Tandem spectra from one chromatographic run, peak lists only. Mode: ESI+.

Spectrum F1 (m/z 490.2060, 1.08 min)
                    mz Relative intensity (%)
                93.014                      9
               116.112                      8
               123.083                      8
               128.042                      9
               169.059                     16
               169.094                     12
               171.074                     13
               173.080                      8
               185.092                      9
               189.083                     35
               203.098                    100
               204.100                     14
               217.077                     58
               217.131                     13
               218.073                      8
               229.153                     13
               245.120                     13
               252.096                     10
               261.112                     11
               270.104                     11
               288.111                     14
               299.073                      8
               339.213                      9
               392.829                     10
               398.725                      9
               406.399                      8
               414.960                      8
               422.343                      8

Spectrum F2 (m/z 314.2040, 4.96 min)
                    mz Relative intensity (%)
               158.076                     16
               159.064                    100
               160.068                     29
               172.068                     22
               173.072                     15
               175.058                     67
               183.069                     20
               184.071                     23
               186.108                     15
               188.065                     16
               200.066                     20
               204.877                     13
               211.093                     16
               212.110                     18
               222.088                     16
               226.117                     17
               258.145                     18
               258.891                     29
               259.890                     17
               269.158                     15
               272.155                     15
               276.902                     33
               294.910                     31
               296.193                     82
               296.738                     15
               296.910                     21
               297.192                     46
               298.207                     30

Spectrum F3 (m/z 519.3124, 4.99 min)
                    mz Relative intensity (%)
               159.814                      3
               194.959                      3
               196.997                      2
               211.857                      3
               244.165                      3
               256.189                      3
               258.142                     18
               258.173                      4
               259.144                      5
               260.159                    100
               261.122                      2
               261.162                     21
               262.163                      6
               263.115                      2
               270.323                      3
               274.182                      3
               275.175                      3
               277.167                      4
               278.150                      3
               316.112                      3
               363.177                      2
               403.789                      3
               405.125                      3
               416.985                      2
               418.159                      3
               442.501                      3
               476.212                      2
               495.165                      4

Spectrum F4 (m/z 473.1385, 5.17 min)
                    mz Relative intensity (%)
               185.894                      5
               191.049                      4
               205.020                      8
               233.944                      5
               244.163                      4
               266.974                      6
               273.097                      7
               276.156                      6
               279.112                      5
               281.060                      4
               282.138                      4
               284.992                      4
               289.002                      4
               309.119                      8
               314.104                      5
               330.684                      4
               332.107                      5
               350.118                      8
               353.860                      4
               362.113                      8
               368.132                      5
               409.168                     43
               410.167                     22
               417.074                     39
               418.081                     10
               429.270                      5
               455.133                      4
               473.138                    100

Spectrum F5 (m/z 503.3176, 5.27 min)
                    mz Relative intensity (%)
                88.080                      2
               126.977                      2
               147.117                      2
               168.994                      2
               215.019                      2
               239.954                      4
               241.235                      2
               242.145                      5
               244.165                    100
               245.168                     14
               246.025                      2
               246.172                      3
               260.159                     56
               261.161                     12
               262.162                      4
               316.194                      2
               317.234                      2
               345.188                      2
               349.354                      2
               362.931                      2
               368.874                      2
               373.838                      2
               500.253                      2

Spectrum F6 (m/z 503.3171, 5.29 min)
                    mz Relative intensity (%)
               116.050                      2
               116.069                      3
               130.877                      3
               141.876                      2
               173.064                      2
               212.914                      3
               242.147                      8
               243.148                      4
               244.165                     76
               244.256                      3
               245.168                     23
               246.884                      2
               260.160                    100
               261.162                     13
               275.862                      3
               283.885                      3
               286.175                      2
               332.114                      2
               341.874                      2
               341.940                      2
               356.045                      3
               359.182                      2
               364.160                      2
               375.119                      3
               383.432                      2
               394.826                      2
               410.866                      3
               428.200                      2

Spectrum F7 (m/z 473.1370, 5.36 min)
                    mz Relative intensity (%)
               106.091                     14
               219.177                     15
               228.094                     15
               231.090                     14
               236.892                     14
               246.140                     14
               251.998                     15
               255.992                     14
               261.177                     16
               271.899                     15
               272.122                     16
               290.891                     14
               292.906                     16
               293.860                     16
               318.009                     16
               320.011                     15
               354.792                     14
               359.679                     15
               364.858                     16
               378.308                     20
               386.320                     15
               408.688                     15
               409.168                     87
               410.229                     15
               440.103                     17
               449.202                     16
               454.239                     16
               473.140                    100

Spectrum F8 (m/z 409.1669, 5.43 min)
                    mz Relative intensity (%)
               165.092                     16
               168.018                     17
               187.067                     18
               196.913                     19
               215.994                     17
               222.004                     16
               257.040                     16
               274.141                     17
               274.885                     24
               286.111                     16
               292.893                     21
               320.937                     17
               321.200                     39
               330.843                     16
               333.235                     26
               334.134                     24
               334.856                     22
               335.811                     17
               339.216                    100
               340.212                     40
               350.866                     36
               352.864                     30
               357.226                     19
               359.231                     18
               368.871                     27
               370.869                     20
               390.070                     19
               409.168                     78

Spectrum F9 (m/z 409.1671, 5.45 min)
                    mz Relative intensity (%)
               135.033                     13
               151.012                     14
               177.918                     14
               183.064                     21
               193.947                     16
               215.991                     15
               236.733                     19
               241.924                     16
               274.890                     14
               296.245                     15
               303.004                     13
               307.040                     14
               310.907                     19
               321.201                     49
               328.881                     14
               332.856                     16
               339.215                    100
               340.218                     18
               341.223                     16
               344.169                     14
               350.859                     13
               352.861                     20
               357.224                     21
               359.232                     19
               370.875                     34
               373.280                     15
               390.927                     14
               409.164                     65

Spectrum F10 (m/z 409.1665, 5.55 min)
                    mz Relative intensity (%)
               153.099                      9
               176.066                     14
               188.053                      9
               218.889                     15
               247.074                     12
               272.138                      9
               274.138                     27
               280.034                      9
               288.005                      9
               292.908                     12
               312.181                      9
               315.844                      9
               316.843                      9
               321.204                     35
               325.083                      9
               326.865                     10
               334.851                     19
               339.215                     65
               341.230                     15
               350.869                     12
               352.866                     16
               357.223                     38
               358.230                     12
               359.238                     10
               369.829                      9
               369.856                     13
               395.364                     12
               409.167                    100

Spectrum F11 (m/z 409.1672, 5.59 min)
                    mz Relative intensity (%)
               160.111                      7
               174.045                      6
               187.051                      7
               223.092                      9
               223.919                      7
               225.049                      7
               244.162                      7
               247.077                      6
               259.973                      7
               265.087                      6
               274.140                      6
               313.356                      6
               314.846                      9
               316.116                      6
               317.844                      9
               321.204                     24
               326.735                      7
               329.372                      8
               334.851                     11
               339.214                     46
               339.264                      7
               340.220                     19
               342.223                      7
               354.167                      6
               357.219                     14
               368.954                      8
               392.234                      7
               409.168                    100

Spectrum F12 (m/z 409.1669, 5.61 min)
                    mz Relative intensity (%)
               127.136                      8
               192.139                      7
               202.119                     11
               212.118                      9
               229.949                      7
               231.880                      9
               246.041                     13
               270.183                      8
               272.160                     12
               276.199                      8
               286.176                      9
               290.898                      9
               295.144                      8
               300.899                      8
               309.261                      8
               321.201                     26
               323.221                      8
               339.173                      7
               339.212                     35
               340.213                     15
               341.234                     11
               351.007                      8
               353.123                      8
               358.227                      8
               368.876                     12
               370.880                     20
               370.924                      9
               409.165                    100

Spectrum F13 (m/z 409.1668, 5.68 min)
                    mz Relative intensity (%)
                99.057                      7
               130.059                      7
               138.984                      7
               170.095                      7
               176.066                      7
               197.025                      8
               209.127                      7
               225.102                      7
               242.906                      7
               280.980                      7
               281.210                      8
               288.204                      9
               310.132                      7
               314.845                     11
               318.021                      7
               321.203                     23
               322.209                      7
               323.217                     13
               325.193                      7
               334.848                     10
               339.213                     32
               340.218                     10
               352.854                     10
               358.212                      7
               367.263                      7
               368.123                      7
               370.909                      7
               409.167                    100

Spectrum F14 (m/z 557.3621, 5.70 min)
                    mz Relative intensity (%)
               270.180                     86
               271.184                     22
               272.195                     56
               273.197                     13
               284.194                      3
               286.174                    100
               287.176                     17
               288.189                     29
               289.192                      5

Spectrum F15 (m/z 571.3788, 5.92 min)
                    mz Relative intensity (%)
               130.105                      4
               184.157                      4
               191.921                      4
               198.082                      4
               203.899                      4
               230.776                      4
               270.179                     17
               271.185                      9
               272.197                     52
               273.200                      7
               274.203                      4
               284.194                     18
               285.201                      5
               286.177                     15
               288.189                    100
               289.192                      7
               291.886                      4
               294.898                      4
               300.189                     66
               301.189                     13
               302.209                      5
               312.183                      5
               326.296                      4
               349.024                      4
               419.824                      4
               420.330                      5
               446.985                      4
               500.802                      4

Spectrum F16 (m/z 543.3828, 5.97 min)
                    mz Relative intensity (%)
                77.000                      9
               106.978                      9
               245.127                      9
               258.146                     13
               258.178                     13
               260.160                     11
               261.161                      8
               270.180                     31
               271.185                     12
               272.195                    100
               272.283                     10
               273.196                     49
               284.200                     13
               287.168                     10
               288.188                     85
               289.198                      9
               315.851                      8
               324.836                      9
               341.859                      9
               351.906                      9
               362.823                      9
               377.457                      8
               380.854                      8
               382.358                      9
               395.469                     13
               402.714                      9
               412.198                     10
               446.857                     11

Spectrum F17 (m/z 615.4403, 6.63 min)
                    mz Relative intensity (%)
               201.030                      5
               213.102                      2
               218.077                      2
               257.090                      4
               281.904                      2
               286.185                      3
               296.108                      2
               298.211                     24
               299.213                      9
               299.902                      2
               300.226                    100
               301.230                     37
               302.232                      3
               313.154                      6
               314.204                      4
               316.220                     93
               317.223                     15
               318.230                      3
               320.192                      5
               322.207                      6
               329.195                      2
               340.225                      2
               342.055                      3
               434.313                      2
               613.338                      3

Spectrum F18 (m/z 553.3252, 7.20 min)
                    mz Relative intensity (%)
               179.138                      4
               209.116                      4
               211.126                     18
               212.125                      5
               239.191                      4
               245.094                      6
               258.140                      5
               260.162                     11
               268.160                      5
               270.179                      6
               286.181                      5
               288.198                      6
               297.248                      5
               298.220                      4
               302.671                      4
               357.182                     35
               359.370                      4
               385.182                      4
               405.185                      6
               407.270                     49
               408.271                      8
               411.198                      9
               412.200                      5
               462.766                      4
               535.321                     11
               537.343                     13
               539.298                      5
               553.325                    100

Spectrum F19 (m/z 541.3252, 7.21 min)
                    mz Relative intensity (%)
               187.055                     23
               211.078                     10
               211.124                     25
               225.140                     11
               229.138                     10
               256.121                     14
               258.142                     12
               260.154                     19
               284.157                     24
               286.175                     20
               303.198                     11
               339.898                     10
               357.178                     28
               358.180                     12
               371.195                     30
               395.267                     57
               396.275                     22
               399.201                     10
               407.288                     11
               411.201                     25
               413.210                     13
               441.857                     11
               443.223                     14
               460.868                     10
               482.238                     11
               523.308                     17
               539.352                     34
               541.324                    100

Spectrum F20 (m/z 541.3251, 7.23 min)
                    mz Relative intensity (%)
               169.043                     12
               211.125                     33
               225.143                      9
               245.024                      7
               258.140                     10
               270.180                     13
               284.158                     15
               286.171                     12
               343.161                      7
               357.179                     24
               358.183                     12
               371.197                     24
               395.268                     66
               396.276                      7
               397.187                      8
               400.190                      9
               408.297                      7
               411.192                     11
               412.194                     15
               426.223                      8
               453.506                      7
               523.323                     13
               524.345                      9
               526.326                      7
               534.743                      7
               538.346                     10
               539.346                     17
               541.325                    100

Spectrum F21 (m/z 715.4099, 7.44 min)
                    mz Relative intensity (%)
                92.086                      9
               129.055                      7
               130.055                      7
               184.073                      8
               196.077                      8
               197.042                      7
               199.057                      8
               260.159                      7
               274.180                      7
               315.093                      9
               316.105                      8
               352.899                      8
               363.234                      7
               423.303                     12
               425.074                      7
               441.197                      7
               489.815                      8
               493.158                      9
               495.816                      7
               516.797                      7
               531.265                     11
               532.266                      7
               544.613                      8
               569.563                      7
               571.307                     10
               582.923                      8
               590.318                      7
               715.408                    100

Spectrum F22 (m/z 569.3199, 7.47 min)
                    mz Relative intensity (%)
               139.822                     12
               191.027                     11
               200.999                     13
               211.125                     21
               229.064                     31
               242.150                     12
               251.157                     14
               256.129                     12
               265.165                     11
               273.012                     11
               273.131                     12
               284.158                     61
               285.161                     25
               286.173                     29
               287.200                     16
               288.189                     25
               297.127                     11
               302.156                     11
               372.247                     11
               381.258                     28
               395.294                     13
               399.194                     60
               411.206                     12
               446.247                     11
               495.249                     11
               551.298                     15
               567.342                     14
               569.316                    100

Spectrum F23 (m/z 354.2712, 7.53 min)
                    mz Relative intensity (%)
               124.988                     17
               127.053                      6
               144.093                      6
               159.066                     12
               160.066                      6
               165.821                      6
               167.040                      6
               167.065                      6
               171.030                      7
               172.071                     22
               173.077                      9
               185.080                      6
               188.984                      6
               209.021                      7
               215.074                      9
               222.894                      6
               225.067                      7
               237.112                      6
               260.162                      7
               269.102                      6
               271.188                      7
               273.130                     15
               296.899                      7
               306.079                      6
               309.667                      8
               319.132                      6
               339.213                      7
               354.270                    100

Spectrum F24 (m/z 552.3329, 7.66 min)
                    mz Relative intensity (%)
               181.154                     10
               260.158                     14
               266.158                     15
               270.180                     21
               286.175                     13
               294.176                      9
               296.122                     10
               307.187                      9
               314.209                      9
               356.668                     10
               357.183                     13
               361.871                     11
               363.670                     10
               394.052                     11
               401.239                     10
               409.275                     13
               409.859                     10
               414.191                     10
               459.784                     10
               466.281                     11
               478.863                     10
               493.410                     10
               516.788                     10
               519.250                     10
               535.320                    100
               536.331                     37
               537.331                     42
               538.347                     27

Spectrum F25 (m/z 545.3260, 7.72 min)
                    mz Relative intensity (%)
               213.111                      9
               263.144                      6
               268.160                      8
               271.178                      8
               286.173                     10
               300.061                      7
               300.084                     14
               301.096                      8
               317.088                     10
               341.125                      7
               342.133                     10
               355.132                      7
               385.188                     16
               397.179                      7
               401.173                      8
               411.184                      9
               412.188                      7
               413.210                      8
               414.211                      8
               439.229                      9
               453.239                     14
               509.305                    100
               510.308                     46
               511.308                     14
               527.316                     47
               528.319                     25
               542.417                      6
               543.392                      8

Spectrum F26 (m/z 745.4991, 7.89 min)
                    mz Relative intensity (%)
               109.105                      6
               285.112                      7
               286.175                      8
               295.193                     12
               313.202                     19
               314.199                     10
               331.212                     27
               369.219                     15
               371.403                      7
               387.226                     16
               396.222                      6
               405.245                     15
               408.037                      7
               415.228                    100
               416.229                     42
               419.230                      7
               425.172                      6
               433.235                     20
               458.237                      6
               460.125                      7
               461.275                      8
               539.851                      7
               604.523                      8
               605.967                      6
               607.445                     10
               608.472                      8
               625.455                      9
               708.897                      7

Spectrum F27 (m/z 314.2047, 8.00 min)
                    mz Relative intensity (%)
               137.000                     13
               146.056                     52
               147.062                     27
               159.066                     19
               161.935                     12
               169.082                     11
               174.051                     40
               174.093                     10
               175.058                     92
               176.063                     16
               186.052                     66
               188.064                     60
               189.075                     15
               191.054                     10
               193.816                     10
               199.054                     22
               201.072                     24
               202.076                     19
               228.073                     11
               230.078                     11
               233.066                     11
               240.111                     10
               256.129                     10
               264.323                     12
               268.202                     11
               273.946                     11
               276.900                     10
               314.204                    100

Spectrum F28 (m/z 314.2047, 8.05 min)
                    mz Relative intensity (%)
               113.966                      7
               117.057                      7
               146.058                     30
               147.064                     11
               158.056                     15
               159.064                      9
               164.056                      7
               172.077                      7
               174.052                     42
               175.058                    100
               176.066                     11
               184.072                     14
               185.062                      9
               186.050                     13
               187.052                      7
               188.067                     45
               189.067                     13
               191.074                      7
               199.063                      8
               200.067                     12
               202.083                     11
               203.082                     17
               216.100                      9
               241.269                      7
               262.171                      7
               262.941                      8
               276.904                     10
               314.205                     70

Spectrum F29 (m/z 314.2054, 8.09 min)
                    mz Relative intensity (%)
                63.951                     11
                69.046                      9
                86.005                     11
                95.083                     16
               123.081                     11
               132.086                     10
               145.927                      9
               146.055                     24
               158.054                      9
               158.922                      9
               172.075                     13
               174.052                     30
               175.058                    100
               176.061                     13
               186.048                     33
               188.067                     60
               188.777                      9
               189.074                     23
               196.076                     16
               200.065                     14
               207.880                     10
               216.095                     12
               231.889                      9
               232.074                      9
               269.213                      9
               282.021                      9
               294.914                     13
               314.205                     92

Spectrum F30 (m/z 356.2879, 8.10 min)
                    mz Relative intensity (%)
               132.837                     10
               134.938                      9
               173.086                     14
               175.059                     12
               178.920                     13
               194.910                     10
               201.162                     11
               212.086                      9
               222.921                     16
               228.747                     10
               232.932                     11
               235.895                     13
               256.167                      9
               271.099                     10
               279.285                     10
               279.884                     11
               290.213                     10
               290.899                     13
               294.174                     10
               306.055                     10
               312.825                     10
               314.205                     10
               315.042                     10
               337.311                     10
               342.242                     12
               349.035                     12
               354.276                     11
               356.287                    100

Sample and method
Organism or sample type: Pseudomonas aeruginosa
Acquired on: maXis
Strain: clinical isolate
Method: maXis
Extract: crude extract
Study: Pseudomonas aeruginosa clinic isolates crude extraction Dataset
MassIVE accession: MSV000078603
